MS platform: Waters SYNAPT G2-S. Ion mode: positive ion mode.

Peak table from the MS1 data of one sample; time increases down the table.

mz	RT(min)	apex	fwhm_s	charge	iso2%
238.143	6.44	6.4e2	11	-	-
171.096	6.44	5.7e2	14	-	-
274.187	6.44	4.8e2	7	-	-
281.099	6.46	1.3e3	8	-	-
459.474	6.46	8.0e2	10	-	-
217.154	6.46	8.0e2	14	-	-
332.132	6.46	6.7e2	7	-	-
322.141	6.46	5.2e2	5	-	-
190.143	6.48	2.7e3	9	1	-
382.110	6.48	5.2e2	7	-	-
243.144	6.50	1.1e3	18	1	-
156.065	6.50	6.2e2	9	-	-
223.107	6.50	6.1e2	8	-	-
242.149	6.50	5.6e2	6	-	-
761.216	6.50	5.3e2	18	-	-
180.102	6.52	1.5e3	12	-	-
319.126	6.52	1.4e3	12	-	-
221.128	6.52	8.3e2	13	-	-
283.140	6.52	7.9e2	5	-	-
146.080	6.52	4.9e2	10	-	-
279.133	6.54	2.8e3	10	1	-
447.091	6.54	2.7e3	5	-	-
164.070	6.54	2.1e3	11	-	-
271.064	6.54	1.4e3	9	-	-
128.071	6.54	1.2e3	6	-	-
211.113	6.54	6.5e2	8	-	-
297.708	6.54	5.9e2	9	-	-
297.734	6.54	5.4e2	5	-	-
297.816	6.54	5.3e2	4	-	-
338.089	6.54	4.8e2	11	-	-
194.117	6.55	2.6e3	10	1	-
126.055	6.55	2.0e3	11	-	-
304.103	6.55	1.1e3	6	-	-
211.143	6.55	9.5e2	7	-	-
297.723	6.55	5.4e2	7	-	-
297.778	6.55	4.9e2	12	-	-
190.118	6.57	2.7e3	10	1	-
833.236	6.57	1.1e3	21	-	-
144.113	6.57	8.5e2	4	-	-
159.076	6.57	7.2e2	17	-	-
204.032	6.59	1.1e3	7	-	-
167.070	6.59	9.0e2	5	-	-
111.055	6.62	9.7e2	7	-	-
242.158	6.62	9.0e2	23	-	-
112.075	6.62	8.9e2	9	-	-
175.107	6.62	7.5e2	17	-	-
259.078	6.62	6.6e2	5	-	-
345.207	6.62	6.3e2	9	-	-
228.069	6.62	5.7e2	17	-	-
104.070	6.64	2.8e3	8	-	-
335.072	6.64	2.6e3	9	-	-
592.296	6.64	2.6e3	5	1	-
245.112	6.64	1.2e3	8	-	-
410.103	6.66	2.7e3	8	1	-
432.086	6.66	2.2e3	8	-	-
362.100	6.66	8.1e2	9	-	-
239.051	6.66	5.5e2	7	-	-
346.221	6.67	2.5e3	9	1	-
332.132	6.67	9.6e2	5	-	-
287.068	6.67	7.1e2	9	-	-
310.176	6.67	6.1e2	9	-	-
315.166	6.67	5.0e2	11	-	-
367.148	6.69	2.6e3	14	1	-
156.102	6.69	2.4e3	10	1	-
141.066	6.69	1.8e3	4	-	-
273.107	6.69	1.8e3	5	-	-
735.926	6.69	1.5e3	7	2	-
316.211	6.69	1.4e3	5	1	-
230.114	6.69	1.3e3	19	-	-
834.236	6.69	1.1e3	21	-	-
687.200	6.69	6.6e2	20	-	-
260.124	6.69	5.4e2	10	-	-
285.172	6.69	5.3e2	6	-	-
245.149	6.69	4.9e2	20	-	-
130.097	6.71	1.7e3	7	-	-
273.180	6.71	1.6e3	12	-	-
286.176	6.71	1.5e3	7	-	-
360.150	6.71	9.1e2	10	-	-
289.090	6.71	9.0e2	17	-	-
180.087	6.71	6.6e2	11	-	-
109.028	6.71	5.6e2	14	-	-
208.097	6.71	5.2e2	10	-	-
163.060	6.72	2.5e3	12	-	-
212.092	6.72	1.6e3	6	1	-
325.112	6.72	1.5e3	12	-	-
444.171	6.72	1.0e3	8	-	-
508.274	6.72	6.3e2	5	-	-
298.092	6.75	2.4e3	6	-	-
142.086	6.75	1.3e3	12	-	-
258.098	6.75	1.2e3	8	-	-
122.060	6.75	1.0e3	6	-	-
612.181	6.75	6.6e2	39	-	-
198.097	6.75	5.5e2	6	-	-
288.074	6.75	5.4e2	20	-	-
289.176	6.77	2.6e3	7	1	-
247.165	6.77	1.8e3	12	1	-
258.096	6.77	1.4e3	10	-	-
281.112	6.77	1.3e3	12	1	-
323.160	6.77	9.8e2	6	1	-
126.022	6.77	7.6e2	10	-	-
380.154	6.77	7.0e2	13	1	-
358.196	6.77	5.0e2	7	-	-
302.087	6.79	9.1e2	6	-	-
362.368	6.79	7.8e2	57	-	-
185.128	6.79	6.7e2	25	-	-
173.021	6.79	6.6e2	4	-	-
339.088	6.79	5.5e2	11	-	-
527.178	6.79	4.9e2	5	-	-
244.129	6.80	2.1e3	6	1	-
171.065	6.80	2.0e3	8	-	-
251.139	6.80	1.8e3	9	-	-
338.087	6.80	1.4e3	7	-	-
182.081	6.80	1.3e3	7	1	-
178.950	6.80	6.2e2	4	-	-
243.065	6.80	5.7e2	6	-	-
238.091	6.80	4.8e2	12	-	-
311.160	6.82	1.6e3	7	-	-
176.092	6.82	1.1e3	5	-	-
235.108	6.82	8.0e2	13	-	-
312.159	6.82	5.2e2	7	-	-
491.099	6.84	1.5e3	11	1	-
213.123	6.84	1.4e3	16	-	-
305.161	6.84	1.4e3	5	1	-
219.048	6.84	1.3e3	8	-	-
254.102	6.84	1.1e3	13	-	-
338.171	6.84	8.1e2	11	-	-
428.189	6.84	6.8e2	4	-	-
138.055	6.84	6.5e2	20	-	-
143.081	6.84	6.4e2	14	-	-
180.065	6.84	4.9e2	7	-	-
215.139	6.84	4.9e2	22	-	-
350.171	6.84	4.9e2	9	-	-
154.050	6.86	2.1e3	5	-	-
453.143	6.86	1.9e3	21	-	-
191.048	6.86	1.8e3	5	-	-
283.128	6.86	1.5e3	7	-	-
287.069	6.86	1.2e3	5	-	-
289.139	6.86	9.2e2	7	-	-
285.171	6.86	5.6e2	7	-	-
227.102	6.86	5.4e2	10	-	-
316.222	6.86	4.8e2	7	-	-
307.078	6.87	2.4e3	5	-	-
497.132	6.87	2.1e3	17	1	-
422.102	6.87	1.9e3	17	1	-
362.101	6.87	1.6e3	4	-	-
173.092	6.87	1.5e3	27	-	-
259.074	6.87	1.2e3	3	-	-
239.051	6.87	1.1e3	5	-	-
172.061	6.87	8.9e2	9	-	-
344.090	6.87	6.0e2	7	-	-
611.320	6.87	4.8e2	18	-	-
275.069	6.89	1.9e3	21	-	-
341.170	6.89	1.8e3	5	-	-
519.113	6.89	1.4e3	16	1	-
224.128	6.89	1.3e3	9	-	-
182.092	6.89	1.1e3	12	-	-
132.102	6.89	9.9e2	17	-	-
196.097	6.89	9.5e2	15	-	-
311.121	6.89	7.5e2	10	-	-
342.190	6.89	7.3e2	5	-	-
115.086	6.89	7.0e2	15	-	-
100.075	6.89	6.2e2	17	-	-
407.184	6.91	2.0e3	11	1	15
362.217	6.91	2.0e3	7	1	-
295.165	6.91	1.8e3	10	-	-
247.128	6.91	1.7e3	14	-	-
157.097	6.91	1.2e3	17	-	-
201.123	6.91	1.2e3	17	-	-
189.033	6.91	1.2e3	18	-	-
475.124	6.91	1.2e3	17	1	-
158.092	6.91	8.7e2	9	-	-
113.071	6.91	8.2e2	16	-	-
291.104	6.91	5.7e2	5	-	-
327.096	6.91	5.4e2	6	-	-
158.081	6.92	2.7e3	17	-	-
535.087	6.92	2.2e3	16	1	-
166.086	6.92	2.1e3	17	-	-
149.026	6.92	2.1e3	11	-	-
291.144	6.92	1.2e3	5	-	-
175.119	6.92	1.0e3	17	-	-
276.155	6.92	7.6e2	17	-	-
120.081	6.92	6.7e2	6	-	-
199.118	6.92	4.9e2	13	-	-
116.070	6.94	1.5e3	27	-	-
282.152	6.94	1.2e3	17	-	-
170.081	6.94	8.1e2	13	-	-
383.049	6.94	6.7e2	10	1	-
213.134	6.94	5.8e2	8	-	-
166.053	6.96	1.5e3	10	-	-
367.074	6.96	1.1e3	11	-	-
383.047	6.96	8.0e2	22	1	-
341.188	6.96	7.1e2	11	-	-
366.139	6.96	5.3e2	17	-	-
152.034	6.98	2.2e3	7	-	-
274.186	6.98	6.8e2	8	-	-
343.160	6.98	5.7e2	25	-	-
547.104	6.99	2.3e3	6	1	-
171.065	6.99	2.2e3	6	-	-
379.120	6.99	1.6e3	9	-	-
347.097	6.99	1.4e3	8	-	-
531.131	6.99	1.3e3	7	1	-
610.317	6.99	1.1e3	24	-	-
191.103	6.99	1.0e3	9	-	-
333.116	6.99	8.6e2	11	-	-
395.094	6.99	7.7e2	15	-	-
253.153	6.99	7.3e2	10	-	-
295.145	6.99	6.5e2	8	-	-
311.075	6.99	5.6e2	7	-	-
409.072	6.99	4.8e2	8	-	-
735.927	7.02	1.7e3	5	2	-
235.109	7.02	1.1e3	11	-	-
271.059	7.02	8.6e2	6	-	-
341.046	7.02	7.0e2	8	-	-
243.064	7.02	5.9e2	5	-	-
393.098	7.02	5.1e2	7	-	-
218.156	7.04	7.7e2	5	-	-
338.171	7.04	6.6e2	8	-	-
247.075	7.04	5.3e2	17	-	-
126.055	7.06	1.9e3	21	1	-
140.107	7.06	7.5e2	7	-	-
147.077	7.06	6.5e2	23	-	-
243.135	7.06	5.4e2	16	-	-
279.134	7.06	4.9e2	19	-	-
130.050	7.07	2.5e3	18	-	-
738.378	7.07	5.4e2	9	-	-
242.085	7.09	6.2e2	9	-	-
236.058	7.09	4.8e2	6	-	-
187.107	7.11	1.9e3	19	-	-
245.113	7.11	5.0e2	18	-	-
141.102	7.12	6.1e2	6	-	-
162.055	7.12	5.6e2	21	-	-
407.184	7.14	2.7e3	6	-	-
362.216	7.14	1.9e3	7	1	-
109.076	7.14	1.6e3	17	-	-
302.182	7.14	8.6e2	13	-	-
116.071	7.14	8.3e2	8	-	-
332.206	7.14	8.3e2	9	-	-
272.123	7.14	5.0e2	26	-	-
126.103	7.16	1.5e3	7	-	-
229.130	7.16	1.4e3	8	1	-
128.070	7.16	1.1e3	20	-	-
114.066	7.16	8.4e2	20	-	-
332.095	7.18	1.2e3	8	-	-
626.312	7.18	1.0e3	13	-	-
348.068	7.18	8.9e2	7	-	-
156.076	7.18	8.5e2	12	-	-
330.190	7.18	8.0e2	15	-	-
133.061	7.18	7.1e2	4	-	-
232.081	7.18	5.3e2	6	-	-
326.171	7.19	2.2e3	6	-	-
210.076	7.19	1.2e3	5	-	-
282.152	7.19	1.2e3	9	1	-
253.153	7.19	1.2e3	6	-	-
132.011	7.19	6.0e2	7	-	-
296.160	7.21	2.8e3	7	1	-
393.168	7.21	1.2e3	5	-	-
175.082	7.21	8.6e2	16	-	-
313.139	7.21	5.6e2	7	-	-
147.044	7.21	5.4e2	10	-	-
247.129	7.23	1.2e3	5	-	-
110.071	7.23	9.9e2	18	-	-
239.140	7.24	8.0e2	9	-	-
134.096	7.24	5.3e2	7	-	-
302.087	7.26	1.5e3	20	-	-
227.091	7.26	1.1e3	7	-	-
175.144	7.26	7.1e2	10	-	-
279.094	7.26	5.9e2	11	-	-
438.160	7.26	5.4e2	8	-	-
138.022	7.26	5.4e2	9	-	-
167.070	7.26	5.4e2	12	-	-
172.071	7.26	5.2e2	6	-	-
346.123	7.26	5.2e2	11	-	-
127.087	7.26	5.2e2	8	-	-
533.258	7.29	2.3e3	6	1	-
289.116	7.29	2.0e3	8	1	-
317.160	7.29	1.6e3	15	-	-
145.049	7.29	1.6e3	20	-	-
296.065	7.29	1.4e3	8	-	-
280.092	7.29	1.2e3	6	-	-
524.235	7.29	1.1e3	6	-	-
184.072	7.29	9.6e2	10	-	-
267.618	7.29	7.3e2	19	-	-
324.128	7.29	5.2e2	11	-	-
267.599	7.29	5.2e2	8	-	-
236.058	7.29	4.9e2	8	-	-
305.089	7.31	1.7e3	8	1	21
254.070	7.31	8.8e2	5	-	-
267.666	7.31	8.0e2	18	-	-
426.196	7.31	7.1e2	6	-	-
318.163	7.31	6.8e2	12	-	-
121.028	7.31	6.0e2	21	-	-
324.104	7.31	5.6e2	8	-	-
164.107	7.31	5.3e2	20	-	-
256.081	7.32	6.8e2	23	-	-
267.639	7.32	5.7e2	13	-	-
596.300	7.32	5.4e2	23	-	-
168.066	7.34	2.6e3	5	-	-
319.193	7.34	1.3e3	8	-	-
292.102	7.36	1.7e3	17	1	-
330.191	7.36	1.5e3	5	-	-
233.149	7.36	1.4e3	21	-	-
833.242	7.36	1.1e3	10	-	-
167.034	7.36	8.1e2	9	-	-
171.113	7.38	8.6e2	6	-	-
331.161	7.38	8.1e2	21	-	-
197.044	7.38	7.9e2	11	-	-
197.081	7.38	7.2e2	6	-	-
196.061	7.38	6.3e2	15	-	-
360.149	7.38	5.9e2	28	-	-
137.059	7.38	5.5e2	8	-	-
147.113	7.38	5.3e2	18	-	-
179.069	7.38	5.2e2	8	-	-
408.149	7.38	5.1e2	10	-	-
267.566	7.38	5.0e2	10	-	-
679.384	7.39	2.5e3	7	2	-
256.118	7.39	1.0e3	8	-	-
393.168	7.41	1.7e3	5	-	-
357.212	7.41	6.2e2	18	-	-
267.707	7.41	5.4e2	9	-	-
456.207	7.41	5.4e2	22	-	-
326.133	7.41	5.4e2	5	-	-
626.312	7.43	1.9e3	7	1	-
377.145	7.43	1.1e3	5	-	-
267.593	7.43	5.9e2	8	-	-
835.237	7.44	7.5e2	16	-	-
267.583	7.44	7.5e2	7	-	-
128.107	7.44	7.2e2	7	-	-
267.602	7.44	6.3e2	6	-	-
249.123	7.46	2.4e3	18	1	-
154.086	7.46	1.4e3	16	1	-
267.691	7.46	1.0e3	7	-	-
267.514	7.46	9.5e2	7	-	-
267.726	7.46	9.5e2	10	-	-
267.427	7.46	7.7e2	7	-	-
267.404	7.46	7.1e2	9	-	-
267.494	7.46	6.0e2	6	-	-
533.258	7.48	1.7e3	5	1	-
267.679	7.48	1.1e3	7	-	-
289.116	7.48	1.1e3	5	-	-
305.089	7.48	1.1e3	6	-	-
179.118	7.48	1.1e3	12	-	-
267.634	7.48	8.5e2	7	-	-
180.101	7.48	8.1e2	8	-	-
267.613	7.48	7.7e2	9	-	-
267.731	7.48	7.5e2	17	-	-
267.646	7.48	6.6e2	12	-	-
267.626	7.48	5.7e2	15	-	-
267.713	7.48	5.6e2	7	-	-
272.043	7.48	5.5e2	18	-	-
267.606	7.50	8.0e2	18	-	-
596.305	7.50	6.5e2	9	1	-
267.393	7.50	5.2e2	11	-	-
442.097	7.51	5.0e2	5	-	-
707.220	7.53	2.2e3	11	1	-
159.076	7.53	7.6e2	8	-	-
685.238	7.53	5.9e2	7	-	-
216.086	7.53	5.5e2	26	-	-
585.283	7.53	5.4e2	15	1	-
163.060	7.56	2.2e3	19	-	-
325.112	7.56	1.8e3	26	-	-
327.155	7.56	1.7e3	7	-	-
160.076	7.56	1.2e3	10	-	-
197.100	7.56	1.1e3	6	-	-
185.056	7.56	1.1e3	5	-	-
343.123	7.56	1.0e3	15	1	-
326.119	7.56	9.9e2	9	-	-
177.102	7.56	9.4e2	9	-	-
128.071	7.56	8.3e2	8	-	-
174.076	7.56	7.2e2	6	-	-
260.123	7.56	6.5e2	14	-	-
168.029	7.56	6.2e2	5	-	-
242.114	7.56	5.3e2	8	-	-
296.160	7.58	2.2e3	9	1	-
304.150	7.58	1.4e3	7	-	-
256.118	7.58	1.3e3	9	-	-
208.027	7.58	1.2e3	6	-	-
336.106	7.58	1.1e3	6	1	-
368.154	7.58	8.3e2	10	-	-
190.017	7.58	7.0e2	5	-	-
340.154	7.58	6.9e2	7	-	-
386.166	7.58	6.8e2	12	-	-
326.125	7.58	6.8e2	8	-	-
285.144	7.58	6.3e2	13	-	-
138.973	7.58	6.1e2	9	-	-
126.022	7.58	4.9e2	6	-	-
761.218	7.59	1.0e3	42	-	-
301.138	7.59	9.2e2	7	-	-
383.205	7.59	6.0e2	7	-	-
251.103	7.59	5.7e2	23	-	-
269.112	7.59	5.7e2	12	-	-
124.087	7.61	2.3e3	17	1	-
357.166	7.61	1.9e3	7	1	-
276.118	7.61	1.4e3	8	-	-
213.123	7.61	1.3e3	11	-	-
232.118	7.61	8.4e2	6	-	-
234.097	7.61	8.0e2	11	-	-
264.121	7.61	7.8e2	6	-	-
313.138	7.61	6.4e2	17	-	-
204.087	7.61	5.6e2	20	-	-
242.102	7.61	5.5e2	10	-	-
